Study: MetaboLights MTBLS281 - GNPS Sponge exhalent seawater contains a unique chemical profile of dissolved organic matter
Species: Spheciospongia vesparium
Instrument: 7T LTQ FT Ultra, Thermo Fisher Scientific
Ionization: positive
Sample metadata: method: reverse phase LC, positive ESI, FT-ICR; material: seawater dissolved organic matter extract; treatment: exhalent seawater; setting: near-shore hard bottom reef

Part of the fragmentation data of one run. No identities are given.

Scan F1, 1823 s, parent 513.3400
241.146	223
253.785	370
295.184	377
299.009	203
367.162	264
379.234	295
389.343	168
428.218	214
441.075	538
442.093	342
444.984	175
455.188	200
457.275	152
467.063	173
470.234	158
477.157	218
495.196	999
496.182	613

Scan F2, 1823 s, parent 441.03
295.103	141
314.995	202
327.176	126
329.298	159
372.324	141
380.236	168
381.306	253
382.217	124
395.063	123
396.270	234
397.216	304
398.148	154
399.147	115
412.261	127
413.256	321
422.134	822
423.159	999
424.059	205

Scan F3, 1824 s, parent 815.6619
310.160	89
484.430	97
520.382	125
527.620	95
601.933	130
642.492	332
680.503	146
686.594	128
713.123	85
726.533	195
728.537	86
742.534	163
753.005	99
758.284	999
770.580	311
774.497	141
776.124	84
798.100	176

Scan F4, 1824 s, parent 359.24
188.031	119
203.179	200
227.091	99
276.147	102
300.060	152
301.222	125
302.055	107
313.121	171
314.303	139
315.286	135
316.284	145
317.123	205
319.074	126
331.139	251
332.119	160
341.222	999
342.257	550
344.221	109

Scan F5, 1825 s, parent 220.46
148.114	122
149.017	150
159.978	122
162.131	159
163.173	177
175.161	160
175.998	268
177.032	339
178.047	425
179.028	485
180.046	143
189.237	120
191.134	224
192.061	297
193.009	246
202.063	945
203.155	896
204.200	999

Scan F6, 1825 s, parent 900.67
325.240	627
426.133	413
430.195	368
468.361	570
508.338	331
542.089	338
573.063	664
615.456	702
643.530	448
644.357	619
652.111	233
671.609	177
706.531	356
811.801	163
813.370	379
838.660	388
856.309	999
864.481	395

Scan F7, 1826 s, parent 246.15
146.098	104
160.181	101
162.161	103
171.998	126
174.080	107
186.187	186
188.129	226
190.143	229
201.151	172
202.187	121
203.109	131
204.071	429
205.060	308
217.161	133
218.015	622
228.072	999
229.131	315
231.078	298

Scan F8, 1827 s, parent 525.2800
148.061	103
290.337	65
393.157	71
414.297	105
421.966	78
425.461	78
465.116	65
467.376	89
479.316	73
481.106	510
482.393	80
483.217	64
495.332	128
496.506	115
498.207	108
506.307	75
507.253	999
508.472	391

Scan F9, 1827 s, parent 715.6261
336.198	171
353.340	170
370.147	152
405.438	217
412.416	202
516.628	176
552.347	149
556.735	159
570.276	159
595.461	172
605.192	211
627.278	165
634.998	231
647.056	204
657.272	233
679.156	344
697.395	999
698.403	239

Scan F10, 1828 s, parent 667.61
220.916	312
311.187	122
347.787	182
370.009	139
472.053	113
510.101	109
551.449	143
568.943	156
599.236	166
607.325	136
608.655	131
620.673	255
623.422	463
624.287	139
625.471	202
631.412	221
649.425	999
650.367	151

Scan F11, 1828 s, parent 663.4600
271.787	24
368.062	29
438.223	26
535.492	28
550.704	88
551.257	362
587.512	29
596.013	32
601.478	26
605.169	31
607.240	999
617.055	46
618.089	75
619.449	29
620.652	36
627.115	40
645.376	73
646.353	48

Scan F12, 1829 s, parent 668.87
335.157	339
353.424	299
432.983	328
464.244	409
466.326	745
508.131	235
583.141	228
585.230	330
588.788	431
600.821	223
609.088	326
609.664	230
623.190	500
625.145	230
627.458	244
632.469	391
650.204	702
651.207	999

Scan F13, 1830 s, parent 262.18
122.984	69
163.116	66
190.115	138
202.173	172
203.080	145
206.139	70
216.110	120
217.174	97
218.083	126
219.169	145
220.090	252
221.120	69
230.048	82
231.168	83
234.151	273
244.105	999
245.130	260
247.023	90

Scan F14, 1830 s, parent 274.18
190.197	147
199.952	166
214.131	244
215.088	298
216.198	150
228.274	209
230.175	492
231.171	204
232.214	314
233.154	178
238.280	149
244.276	182
245.191	224
246.127	421
247.103	216
256.134	999
257.125	327
259.138	189

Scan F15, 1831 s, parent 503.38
180.046	81
193.012	158
206.946	151
309.113	90
371.231	113
414.853	102
434.928	190
443.278	128
444.111	106
445.051	195
457.219	272
459.177	206
466.986	99
472.162	77
474.532	81
485.326	427
486.151	204
487.282	999

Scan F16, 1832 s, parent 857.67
366.898	135
409.267	137
429.312	279
496.139	186
502.364	200
525.180	314
533.214	211
562.182	136
569.554	320
653.351	140
683.389	173
711.406	252
719.505	179
725.293	999
757.766	380
799.372	191
815.675	423
839.332	360

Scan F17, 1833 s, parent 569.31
289.248	251
301.113	208
335.283	217
385.258	171
490.211	205
507.204	230
508.346	177
511.459	213
513.085	215
525.232	999
526.084	285
527.356	219
537.345	513
542.245	181
550.074	283
550.593	518
551.396	925
552.343	478

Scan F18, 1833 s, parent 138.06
55.955	41
80.962	58
95.014	201
95.993	664
96.858	999
109.965	988
111.061	387
120.065	219
120.901	529
121.893	191
123.112	47

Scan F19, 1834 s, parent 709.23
282.850	91
289.307	86
363.134	89
393.049	90
408.173	114
467.550	143
485.273	111
549.259	84
557.626	100
581.283	162
588.576	94
640.929	97
649.512	121
663.382	999
664.277	333
665.605	195
690.560	291
691.468	388

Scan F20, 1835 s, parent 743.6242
395.034	144
400.398	164
457.171	128
490.248	208
569.285	117
595.337	137
611.422	113
639.315	127
671.331	153
675.459	144
683.315	123
684.185	200
696.755	300
699.466	216
707.233	271
725.394	999
726.349	201
727.349	191

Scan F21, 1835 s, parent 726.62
350.377	187
431.242	870
432.100	999
469.272	242
473.944	500
474.574	311
478.317	310
502.252	252
546.580	250
581.344	345
630.793	232
666.514	265
680.009	850
682.158	408
684.267	210
708.237	477
709.083	260
717.176	199

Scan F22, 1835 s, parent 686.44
316.669	277
382.045	223
411.261	193
429.229	200
430.178	201
449.665	326
517.169	223
526.143	204
540.387	215
579.585	324
587.472	371
599.082	201
613.508	199
627.400	321
628.516	225
640.333	291
642.312	431
668.226	999

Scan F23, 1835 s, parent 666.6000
357.960	150
394.290	180
436.535	199
467.188	173
479.102	182
497.209	192
510.235	193
521.474	206
569.198	165
599.118	178
602.403	161
603.221	316
609.187	337
619.981	279
623.453	480
631.152	230
648.364	999
649.226	407

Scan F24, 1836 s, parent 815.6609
353.148	278
362.387	118
371.032	177
426.328	152
492.941	132
597.047	254
655.116	181
725.237	321
745.315	164
755.312	165
756.942	130
757.524	999
773.326	825
774.744	218
779.394	142
780.752	148
797.463	326
799.620	169

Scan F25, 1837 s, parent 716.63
291.023	475
379.287	551
411.383	305
425.370	376
445.174	402
457.226	390
505.411	368
534.052	395
581.020	307
613.407	999
631.498	346
656.058	419
658.589	654
670.162	376
672.191	888
673.071	447
699.294	454
700.302	371

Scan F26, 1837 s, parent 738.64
291.031	188
343.243	198
474.316	329
484.572	200
531.039	494
551.236	290
559.375	227
564.412	202
573.361	200
592.172	195
593.310	454
611.368	311
657.622	212
665.311	295
692.129	442
693.366	303
720.439	999
721.182	469

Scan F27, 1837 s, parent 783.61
347.253	119
356.329	87
362.307	87
368.964	119
391.174	100
417.376	214
418.074	102
424.350	105
437.391	166
449.047	174
509.118	81
546.575	175
615.241	81
638.283	236
665.712	98
696.572	114
739.071	183
765.207	999

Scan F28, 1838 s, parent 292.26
176.066	28
214.192	26
219.157	999
232.106	38
233.142	45
234.069	37
235.983	25
246.137	57
247.006	48
248.143	67
248.937	49
250.121	38
257.216	24
264.161	69
265.244	43
274.177	338
275.104	124
275.922	38

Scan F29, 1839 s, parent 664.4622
283.320	158
335.188	104
340.387	145
464.292	119
476.198	124
536.349	144
552.225	616
562.679	130
568.476	154
606.397	207
607.467	202
608.306	999
621.492	145
623.535	175
629.079	257
646.172	206
646.983	118
664.462	315

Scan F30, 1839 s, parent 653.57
275.149	248
345.323	191
379.142	192
383.401	259
436.348	214
493.235	305
494.047	203
533.184	191
554.980	296
595.249	645
607.013	422
609.266	238
610.389	190
624.171	200
625.600	214
635.406	999
636.161	222
638.083	208

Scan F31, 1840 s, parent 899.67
349.286	855
402.375	359
409.309	450
472.258	695
473.228	370
475.569	425
499.568	407
521.303	467
522.153	874
548.191	650
550.278	324
665.255	480
753.414	865
795.189	624
826.147	844
839.203	359
854.117	475
881.507	999

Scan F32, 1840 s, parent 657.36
306.256	179
467.183	232
488.101	456
494.142	187
507.064	174
545.085	170
556.102	309
572.092	164
585.463	236
589.291	167
613.324	383
614.427	167
619.525	177
629.661	199
630.477	198
638.512	288
639.292	999
640.724	188

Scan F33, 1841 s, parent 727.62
387.138	210
425.054	269
431.001	211
432.027	336
433.314	401
449.186	227
504.365	362
521.554	234
551.091	221
573.319	217
584.355	266
599.265	241
607.062	224
615.079	230
657.085	196
683.511	770
699.483	207
709.471	999

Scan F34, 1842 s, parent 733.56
356.070	501
358.255	608
372.254	452
389.398	399
477.559	709
537.200	626
544.262	441
593.424	642
605.377	970
616.918	389
647.306	421
659.338	624
664.863	473
687.017	841
689.141	999
692.097	395
698.335	521
715.330	595

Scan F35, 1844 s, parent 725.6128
299.126	64
356.249	81
405.907	67
411.042	103
431.240	999
445.417	240
448.885	86
457.168	52
487.362	70
515.061	63
527.388	84
533.495	74
570.487	85
657.277	96
683.198	100
689.058	52
707.329	164
708.685	272

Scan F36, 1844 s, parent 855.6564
313.224	369
425.208	634
482.474	419
509.413	364
527.146	598
530.486	500
540.081	431
543.239	713
626.311	407
718.845	591
727.508	464
735.825	472
786.416	840
787.389	374
793.346	720
811.986	429
814.413	860
837.438	999

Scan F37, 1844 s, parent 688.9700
339.346	370
460.268	245
473.429	223
477.317	226
504.145	504
546.326	280
561.154	241
597.467	223
605.106	292
624.184	512
630.670	243
643.327	323
644.238	789
645.299	438
647.390	269
658.246	344
670.453	999
671.330	745

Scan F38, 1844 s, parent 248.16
164.088	61
174.021	67
176.084	104
188.087	131
189.147	179
190.006	182
192.147	110
202.025	101
203.095	109
204.014	229
204.997	372
206.109	155
207.019	142
217.958	96
219.213	69
220.266	109
230.090	999
231.015	473

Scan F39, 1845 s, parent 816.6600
320.285	275
350.009	319
373.974	294
468.328	250
478.453	198
506.090	257
520.478	205
527.213	267
540.319	358
703.281	254
716.485	262
726.495	558
758.098	715
772.148	255
774.364	999
777.911	254
798.213	389
800.848	379

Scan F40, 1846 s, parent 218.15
135.076	156
150.119	155
158.158	164
160.039	393
161.060	195
161.971	353
173.193	188
174.031	162
175.104	480
176.030	839
176.936	507
188.170	173
189.054	165
190.109	380
191.122	242
199.995	999
201.004	657
203.165	191

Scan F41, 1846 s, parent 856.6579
363.162	233
365.157	232
377.238	242
424.263	347
433.135	455
454.999	250
498.236	222
523.167	209
580.315	295
584.696	227
621.669	259
657.984	225
739.487	348
776.476	459
809.785	207
820.253	545
828.585	999
838.643	219

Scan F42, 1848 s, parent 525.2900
301.952	57
369.006	46
371.173	57
385.049	76
411.409	46
437.191	49
449.485	44
453.865	66
471.166	55
479.207	112
482.085	96
483.350	52
489.496	86
496.432	65
497.156	127
507.177	282
508.273	122
525.283	999

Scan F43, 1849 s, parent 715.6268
324.839	210
413.246	327
449.848	186
478.518	171
496.500	220
525.219	403
565.541	270
569.420	196
581.413	291
587.348	269
613.346	298
631.341	173
640.563	200
657.450	340
668.788	238
670.822	282
697.436	999
698.291	470

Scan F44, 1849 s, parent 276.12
159.957	81
162.106	80
178.078	83
190.214	100
192.146	87
202.125	81
203.166	95
218.129	138
230.071	204
231.045	88
231.886	106
234.203	139
246.111	116
248.170	265
253.113	76
257.046	118
258.093	999
259.137	144

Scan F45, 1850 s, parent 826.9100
394.953	310
400.085	337
407.147	654
417.145	495
439.016	304
468.949	339
587.173	657
610.394	417
622.896	329
661.172	291
690.122	283
706.505	707
708.544	767
728.596	507
740.506	649
782.193	552
783.442	336
808.600	999

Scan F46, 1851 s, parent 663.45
253.284	59
430.045	52
460.122	44
463.297	63
495.261	47
527.081	56
551.228	418
595.119	82
600.423	52
604.968	50
606.651	101
607.204	999
619.645	49
636.351	61
644.320	78
645.218	182
653.842	48
663.456	250

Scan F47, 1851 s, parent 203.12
121.883	68
134.851	197
147.095	141
159.040	133
159.869	341
160.982	459
161.989	378
163.076	61
173.089	58
174.134	133
174.973	999
176.068	231
180.084	96
185.120	475
186.110	292
188.096	703
188.882	113
201.152	102

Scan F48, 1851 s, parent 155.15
72.881	999
108.963	84
113.004	42
126.961	62
137.097	88
138.072	86

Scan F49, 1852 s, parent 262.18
162.136	70
188.111	89
189.075	65
189.981	108
202.144	78
203.245	132
204.158	171
216.089	173
217.162	72
218.170	133
219.131	220
220.090	223
226.170	86
230.148	64
234.140	249
244.100	999
245.075	322
247.045	135

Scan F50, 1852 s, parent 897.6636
387.949	372
423.317	569
429.373	561
481.038	999
493.099	627
535.984	659
544.147	915
559.642	533
563.199	349
607.403	415
722.905	356
741.369	885
760.452	929
777.731	931
829.305	522
835.787	416
879.412	403
880.638	667

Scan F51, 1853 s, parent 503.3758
252.152	119
282.166	126
301.193	107
344.175	117
419.226	101
422.167	87
435.074	86
445.258	199
458.477	134
459.147	331
461.319	96
467.246	139
475.217	113
476.271	100
485.333	472
486.130	200
487.251	999
488.299	108

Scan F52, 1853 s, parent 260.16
174.043	330
188.133	217
200.056	439
202.122	259
204.032	241
214.178	260
215.003	218
216.127	330
217.105	288
218.068	330
219.139	181
229.026	242
230.212	166
232.060	726
241.050	170
242.069	999
243.099	634
244.109	325

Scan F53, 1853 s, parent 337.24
265.141	98
268.176	100
276.066	90
277.141	160
278.120	167
279.142	170
282.241	145
291.267	171
292.177	95
293.108	231
294.135	159
296.214	95
309.166	189
310.183	130
319.061	999
320.098	466
320.935	106
322.173	109

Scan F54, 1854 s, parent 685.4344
333.303	222
407.354	194
409.144	202
420.266	200
443.270	186
493.253	242
514.461	230
557.233	457
558.989	223
589.530	218
595.475	203
617.710	333
622.102	196
627.505	566
638.900	225
649.238	408
666.508	281
667.108	999

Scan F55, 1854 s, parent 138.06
55.948	45
84.030	42
93.956	74
95.924	695
96.865	999
110.058	722
111.079	243
115.009	230
120.019	154
120.958	101
123.092	241

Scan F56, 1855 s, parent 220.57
134.961	147
160.100	157
161.052	239
162.014	293
163.831	129
175.210	133
176.018	181
177.112	184
178.047	337
178.967	327
190.183	124
192.173	183
193.157	154
202.134	999
203.134	825
204.162	448
205.051	152
206.039	132

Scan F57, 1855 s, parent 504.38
193.058	426
343.161	235
357.965	230
366.354	208
389.164	245
429.248	315
447.325	237
448.298	201
458.134	218
459.095	581
460.356	314
461.244	391
469.308	350
475.061	286
476.254	464
486.127	999
487.246	922
488.275	566

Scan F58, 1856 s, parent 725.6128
327.326	135
373.134	269
378.333	154
431.101	199
432.087	999
448.396	270
455.261	145
472.877	133
473.475	161
474.394	365
577.021	183
595.199	414
667.313	120
680.209	163
684.980	224
698.430	307
708.299	397
710.604	167

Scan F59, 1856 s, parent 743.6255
385.238	467
397.405	161
424.219	153
433.158	161
463.102	138
489.414	429
527.225	146
589.271	162
600.918	211
608.130	165
624.706	217
634.115	165
663.643	434
683.232	722
697.096	420
700.342	383
725.484	999
727.494	281

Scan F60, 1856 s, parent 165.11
82.887	268
122.025	120
122.963	334
123.980	999
136.073	43
136.993	128
144.047	31
146.983	106
148.065	554
